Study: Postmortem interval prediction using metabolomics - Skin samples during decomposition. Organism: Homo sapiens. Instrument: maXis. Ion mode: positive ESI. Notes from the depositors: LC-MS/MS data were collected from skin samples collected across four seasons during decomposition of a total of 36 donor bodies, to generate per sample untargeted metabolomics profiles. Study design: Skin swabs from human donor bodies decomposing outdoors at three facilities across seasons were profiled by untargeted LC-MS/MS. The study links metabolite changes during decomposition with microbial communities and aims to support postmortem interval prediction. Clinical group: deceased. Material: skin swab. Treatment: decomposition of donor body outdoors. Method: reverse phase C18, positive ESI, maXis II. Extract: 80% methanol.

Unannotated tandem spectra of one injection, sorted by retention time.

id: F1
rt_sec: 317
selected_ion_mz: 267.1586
ions:
  105.030: 999
  175.122: 955
  249.149: 838
  233.055: 808
  93.079: 793
  191.073: 720
  149.133: 676
  211.041: 646
  265.163: 573
  191.138: 500
  236.100: 485
  171.100: 470
  205.198: 470
  251.202: 455
  177.081: 441

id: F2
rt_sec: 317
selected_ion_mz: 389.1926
ions:
  389.191: 999
  387.242: 194
  149.064: 126
  178.093: 93
  197.203: 91
  163.073: 90
  324.087: 89
  207.145: 78
  215.030: 78
  257.095: 75
  93.068: 72
  387.142: 68
  220.099: 65
  281.239: 63
  261.051: 62
  269.131: 62
  317.208: 61
  352.198: 61
  190.950: 60
  201.143: 60
  348.055: 60
  91.054: 58
  175.099: 58
  183.099: 58
  125.061: 55
  343.132: 55
  163.044: 51
  321.107: 51
  251.236: 48
  385.264: 48
  371.172: 46
  387.169: 46
  219.139: 44
  337.090: 44
  347.196: 44
  348.005: 44

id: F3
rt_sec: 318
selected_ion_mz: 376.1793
ions:
  179.071: 999
  163.081: 254
  163.061: 222
  359.257: 195
  149.061: 190
  168.087: 169
  374.234: 142
  301.114: 139
  163.114: 137
  179.012: 137
  121.056: 125
  111.074: 115
  213.087: 110
  374.157: 110
  357.203: 103
  248.147: 98
  139.113: 95
  231.123: 95
  197.114: 93
  357.139: 88
  249.148: 85
  318.166: 83
  267.133: 81
  196.091: 78
  273.081: 76
  355.169: 76
  111.104: 73
  235.131: 73
  124.072: 59
  288.160: 56
  355.205: 56
  359.178: 56
  374.321: 54
  195.121: 51
  150.058: 49
  296.026: 32

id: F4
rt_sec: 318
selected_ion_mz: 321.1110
ions:
  321.109: 999
  319.300: 515
  283.279: 126
  193.160: 112
  319.209: 112
  147.032: 109
  99.075: 105
  199.134: 104
  106.061: 102
  197.969: 102
  143.061: 98
  252.272: 98
  191.097: 90
  289.129: 88
  176.082: 86
  280.995: 82
  301.296: 82
  211.167: 81
  144.074: 77
  93.071: 75
  129.039: 75
  219.083: 75
  175.103: 74
  304.282: 72
  109.104: 70
  319.165: 70
  217.091: 68
  217.123: 67
  189.063: 65
  253.239: 44
  111.083: 35
  287.787: 32
  304.196: 32
  265.252: 26

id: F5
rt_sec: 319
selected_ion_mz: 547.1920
ions:
  337.101: 999
  233.077: 225
  338.107: 212
  545.344: 166
  234.073: 73
  545.293: 71
  335.197: 66
  385.214: 46
  336.203: 45
  336.232: 43
  110.072: 41
  305.201: 41
  544.256: 41
  338.067: 39
  339.129: 38
  347.215: 37
  145.099: 36
  326.208: 36
  263.122: 35
  391.164: 35
  99.043: 34
  227.134: 34
  337.226: 33
  499.150: 33
  339.226: 32
  487.259: 32
  337.254: 31
  285.118: 31
  430.206: 30
  219.132: 30
  255.164: 30
  303.195: 29
  327.188: 29
  339.110: 28
  367.192: 27
  163.078: 26

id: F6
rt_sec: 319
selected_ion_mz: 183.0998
ions:
  183.099: 999
  159.972: 207
  137.131: 155
  165.093: 140
  113.968: 82

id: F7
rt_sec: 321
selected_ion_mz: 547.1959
ions:
  337.105: 999
  338.109: 204
  233.075: 146
  545.333: 109
  337.052: 100
  335.216: 56
  545.227: 50
  234.086: 42
  336.199: 39
  307.229: 36
  338.046: 35
  163.056: 32
  261.114: 29
  295.226: 28
  478.271: 28
  177.047: 27
  413.199: 26
  337.235: 26
  387.174: 26
  531.411: 26
  291.147: 26
  545.283: 26
  85.093: 24
  502.289: 24
  99.120: 24
  184.111: 24
  197.160: 23
  325.173: 22
  392.212: 21
  235.910: 21
  355.288: 20
  125.089: 20
  243.116: 20
  305.211: 20
  189.094: 20
  213.109: 20

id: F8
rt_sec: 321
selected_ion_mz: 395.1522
ions:
  395.155: 999
  393.128: 619
  233.083: 394
  393.186: 381
  393.259: 335
  123.025: 259
  387.206: 240
  277.142: 227
  208.145: 219
  123.044: 200
  143.080: 186
  262.103: 178
  93.072: 173
  343.225: 165
  231.085: 157
  209.041: 154
  325.036: 151
  149.096: 149
  161.039: 149
  177.075: 146
  153.084: 140
  151.060: 138
  280.225: 138
  251.062: 135
  323.198: 135
  191.183: 132
  359.020: 132
  235.119: 130
  239.171: 130
  392.948: 130
  232.277: 127
  393.070: 127
  335.167: 124
  234.074: 122
  281.179: 119
  371.223: 116

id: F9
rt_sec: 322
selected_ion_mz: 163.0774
ions:
  163.077: 999
  105.035: 290
  106.040: 86
  105.015: 64
  95.081: 51

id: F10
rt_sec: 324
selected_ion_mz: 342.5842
ions:
  105.033: 999
  149.058: 769
  163.074: 635
  283.026: 567
  239.000: 307
  150.067: 108
  200.985: 101
  164.078: 78
  285.025: 72
  237.003: 70
  220.981: 59
  281.036: 57
  239.983: 50
  282.036: 46
  107.041: 46
  284.031: 46
  221.002: 44
  227.001: 44
  182.969: 42
  158.032: 42
  227.126: 40
  227.949: 38
  167.981: 38
  287.026: 38
  323.176: 37
  281.006: 36
  106.036: 35
  212.994: 35
  240.011: 35
  341.070: 34
  194.968: 33
  266.008: 33
  192.969: 32
  326.232: 32
  183.129: 31
  231.000: 31

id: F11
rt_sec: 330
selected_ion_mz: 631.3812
ions:
  337.105: 999
  149.059: 600
  338.100: 209
  319.224: 208
  315.124: 182
  317.129: 144
  441.259: 102
  319.194: 98
  317.226: 77
  336.996: 76
  151.113: 60
  339.101: 58
  347.081: 57
  321.140: 56
  423.226: 54
  611.357: 54
  578.418: 53
  106.074: 53
  245.132: 53
  254.139: 52
  349.667: 51
  95.086: 50
  593.294: 50
  109.065: 50
  299.260: 49
  150.065: 48
  316.126: 48
  338.055: 47
  629.185: 47
  629.379: 47
  105.034: 46
  629.350: 46
  227.112: 45
  280.236: 45
  405.181: 45
  335.107: 44

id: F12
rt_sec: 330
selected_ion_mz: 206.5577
ions:
  105.034: 999
  197.019: 175
  105.000: 158
  142.948: 147
  179.115: 110
  116.955: 104
  165.128: 99

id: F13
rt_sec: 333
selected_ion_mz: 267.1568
ions:
  196.102: 999
  249.186: 883
  181.062: 708
  167.108: 650
  248.167: 627
  208.177: 592
  165.094: 569
  247.250: 569
  207.171: 500
  111.081: 476
  152.060: 476
  183.104: 441
  249.218: 407
  261.841: 337
  151.106: 290
  265.114: 279
  189.164: 186

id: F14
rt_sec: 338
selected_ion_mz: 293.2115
ions:
  293.207: 999
  151.102: 180
  253.141: 140
  177.123: 112
  197.012: 109
  107.084: 98
  275.199: 90
  164.015: 81
  99.081: 80
  133.089: 76
  144.080: 74
  251.124: 74
  291.178: 71
  86.108: 69
  165.123: 68
  236.132: 63
  165.048: 60
  249.048: 60
  149.129: 56
  173.126: 56
  91.050: 54
  155.103: 54
  95.085: 53
  291.199: 53
  136.087: 51
  263.239: 50
  137.084: 49
  276.187: 49
  279.228: 49
  161.103: 48
  179.109: 48
  275.164: 48
  149.075: 45
  215.005: 45
  163.111: 44
  263.042: 44

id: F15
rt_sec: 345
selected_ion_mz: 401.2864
ions:
  401.286: 999
  399.293: 54
  231.063: 42
  219.131: 39
  267.061: 39
  239.173: 38
  101.062: 37
  218.150: 35
  205.084: 33
  241.144: 32
  105.037: 31
  184.010: 31
  163.085: 31
  165.090: 30
  239.142: 30
  343.187: 29
  197.003: 27
  236.121: 27
  169.116: 27
  210.052: 27
  363.258: 27
  215.019: 26
  399.070: 26
  399.238: 26
  200.141: 25
  287.141: 25
  193.132: 23
  363.172: 23
  201.150: 22
  177.017: 21
  259.148: 21
  346.245: 21
  369.225: 21
  399.152: 21
  279.047: 20
  381.317: 20

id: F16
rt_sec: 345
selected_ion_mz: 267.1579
ions:
  267.156: 999
  251.206: 99
  123.115: 98
  244.106: 87
  261.080: 81
  265.122: 78
  249.135: 73
  181.126: 71
  125.097: 62
  135.088: 52
  265.257: 52
  191.111: 48
  249.109: 36
  249.174: 31

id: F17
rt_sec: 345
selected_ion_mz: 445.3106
ions:
  445.314: 999
  233.083: 96
  443.274: 82
  206.152: 70
  306.207: 64
  129.071: 59
  209.210: 56
  413.108: 55
  277.140: 54
  149.094: 52
  253.187: 50
  443.315: 48
  179.093: 46
  163.070: 45
  183.099: 45
  274.246: 44
  149.066: 43
  154.087: 41
  207.168: 41
  252.011: 41
  313.186: 41
  233.049: 40
  312.142: 40
  443.217: 40
  177.133: 40
  257.061: 40
  443.120: 39
  353.203: 37
  429.301: 37
  211.088: 36
  150.068: 35
  315.095: 35
  275.207: 35
  429.334: 35
  109.108: 34
  165.062: 34

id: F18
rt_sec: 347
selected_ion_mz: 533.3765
ions:
  533.384: 999
  531.354: 208
  149.062: 135
  307.110: 121
  267.097: 81
  531.292: 80
  531.229: 79
  193.088: 74
  531.408: 71
  337.113: 59
  167.108: 59
  161.140: 52
  517.217: 52
  105.033: 50
  506.251: 50
  126.077: 47
  222.137: 45
  233.086: 44
  439.321: 43
  159.067: 43
  333.157: 41
  497.366: 41
  193.066: 40
  95.045: 38
  97.062: 38
  413.297: 38
  530.369: 38
  261.127: 37
  354.189: 37
  329.229: 36
  239.150: 35
  375.414: 34
  531.135: 34
  325.192: 34
  491.284: 34
  291.194: 32

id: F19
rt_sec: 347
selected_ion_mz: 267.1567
ions:
  267.159: 999
  153.126: 91
  153.095: 63
  97.101: 61
  183.140: 61
  133.101: 59
  249.144: 56
  250.148: 56
  149.097: 55
  250.231: 55
  249.196: 52
  174.149: 51
  107.078: 50
  164.143: 49
  101.920: 46
  215.007: 42
  249.080: 37
  222.163: 36
  231.062: 23
  209.112: 20

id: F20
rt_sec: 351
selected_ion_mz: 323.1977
ions:
  267.137: 999
  136.997: 705
  211.080: 409
  156.990: 383
  239.160: 349
  211.054: 280
  213.059: 277
  125.088: 231
  249.104: 227
  269.108: 224
  219.172: 204
  156.931: 195
  305.279: 195
  115.075: 188
  321.215: 185
  233.133: 181
  263.228: 178
  213.037: 175
  268.132: 168
  251.966: 165
  165.084: 162
  224.146: 162
  199.161: 155
  110.981: 145
  149.040: 145
  217.062: 145
  193.047: 139
  284.083: 135
  164.990: 132
  321.087: 129
  281.101: 125
  129.075: 122
  306.275: 122
  305.240: 115
  269.193: 112
  321.120: 99

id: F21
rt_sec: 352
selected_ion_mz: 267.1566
ions:
  267.158: 999
  251.205: 122
  249.220: 111
  231.204: 85
  195.103: 76
  238.207: 68
  248.195: 66
  183.106: 61
  208.218: 60
  253.928: 58
  221.142: 57
  250.203: 53
  251.160: 53
  98.987: 36
  265.253: 35
  193.159: 18
  233.149: 17

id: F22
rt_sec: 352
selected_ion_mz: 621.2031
ions:
  337.105: 999
  338.108: 165
  337.237: 96
  619.311: 64
  339.076: 55
  223.938: 40
  308.230: 37
  193.116: 36
  307.222: 35
  320.938: 35
  173.097: 32
  189.947: 32
  239.162: 32
  338.073: 32
  365.096: 32
  281.109: 31
  178.124: 30
  281.135: 30
  291.094: 30
  603.392: 30
  309.128: 29
  345.198: 29
  540.970: 29
  109.106: 28
  177.112: 28
  323.192: 28
  503.362: 28
  618.285: 28
  259.118: 28
  384.158: 28
  619.375: 28
  261.117: 27
  309.047: 27
  334.247: 27
  379.324: 27
  173.124: 27

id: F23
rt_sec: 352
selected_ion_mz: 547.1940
ions:
  337.103: 999
  233.080: 254
  338.112: 197
  261.103: 88
  338.081: 73
  545.353: 65
  337.033: 63
  545.308: 46
  262.115: 39
  261.080: 38
  270.840: 36
  431.278: 36
  233.055: 35
  337.237: 33
  361.233: 30
  339.105: 27
  199.116: 24
  267.156: 23
  338.047: 23
  403.263: 22
  167.110: 22
  234.081: 22
  336.226: 22
  203.101: 21
  109.097: 20
  449.289: 20
  277.201: 20
  201.138: 20
  225.131: 20
  290.044: 20
  336.947: 20
  494.359: 20
  507.294: 20
  151.109: 19
  527.316: 19
  529.337: 19

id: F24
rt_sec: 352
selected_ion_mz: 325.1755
ions:
  213.051: 999
  156.990: 514
  269.110: 487
  323.217: 260
  136.998: 144
  307.249: 142
  216.157: 138
  265.202: 131
  199.038: 124
  191.092: 123
  267.182: 121
  129.074: 119
  167.117: 112
  195.041: 103
  133.091: 98
  225.169: 91
  282.277: 88
  267.141: 86
  307.205: 86
  161.139: 84
  203.180: 81
  296.829: 79
  252.153: 75
  155.010: 74
  167.979: 74
  265.245: 74
  185.158: 72
  305.205: 72
  270.123: 68
  210.160: 65
  308.167: 60
  209.190: 56
  268.876: 56
  178.154: 47
  304.072: 47
  212.134: 42

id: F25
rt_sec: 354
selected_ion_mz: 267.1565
ions:
  267.159: 999
  133.061: 105
  249.213: 90
  249.153: 85
  95.075: 81
  97.099: 80
  87.083: 71
  99.081: 68
  135.119: 65
  265.103: 61
  265.144: 60
  248.226: 53
  250.100: 51
  251.193: 49
  235.106: 43
  180.155: 23

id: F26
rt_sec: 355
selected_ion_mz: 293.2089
ions:
  293.206: 999
  137.101: 229
  219.143: 222
  249.224: 208
  277.205: 172
  175.103: 148
  275.185: 137
  181.995: 134
  277.149: 134
  89.061: 130
  218.080: 106

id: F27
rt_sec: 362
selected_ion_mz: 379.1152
ions:
  163.074: 999
  105.035: 409
  150.141: 233
  359.135: 178
  233.092: 173
  202.159: 167
  199.073: 161
  337.202: 161
  361.288: 152
  377.288: 152
  106.028: 147
  295.231: 132
  317.255: 132
  253.121: 130
  172.999: 124
  282.259: 121
  205.064: 101
  356.175: 95
  363.218: 95
  338.122: 89
  377.166: 83
  193.157: 69
  177.117: 63
  302.829: 55

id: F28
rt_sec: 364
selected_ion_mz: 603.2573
ions:
  365.135: 999
  261.109: 334
  366.141: 150
  262.115: 57
  365.059: 57
  163.078: 54
  261.055: 35
  366.073: 29
  367.134: 27
  425.342: 27
  601.359: 26
  415.251: 26
  173.098: 25
  365.013: 24
  421.344: 23
  255.184: 21
  247.197: 21
  237.082: 21
  295.127: 21
  233.062: 20
  89.054: 20
  162.135: 19
  191.121: 19
  238.875: 19
  113.059: 18
  247.072: 18
  247.246: 18
  295.080: 18
  205.003: 18
  365.321: 18
  417.276: 18
  421.209: 18
  276.140: 17
  259.160: 16
  279.144: 16
  317.236: 16

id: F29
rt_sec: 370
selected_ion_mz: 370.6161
ions:
  105.036: 999
  163.075: 660
  164.079: 244
  368.154: 98
  339.044: 78
  293.057: 75
  295.147: 67
  106.034: 64
  261.064: 64
  112.990: 60
  225.180: 54
  215.130: 53
  315.213: 51
  357.044: 51
  315.981: 46
  255.017: 42
  212.972: 39
  162.978: 37
  196.104: 33
  341.023: 29
  252.933: 24
  163.922: 22
  311.017: 21
  273.277: 13
  293.680: 13

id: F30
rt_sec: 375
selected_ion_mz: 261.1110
ions:
  219.197: 999
  111.044: 982
  95.090: 898
  245.243: 847
  191.116: 796
  233.193: 711
  235.209: 677
  245.216: 559
  201.186: 542
  161.133: 525
  147.114: 423
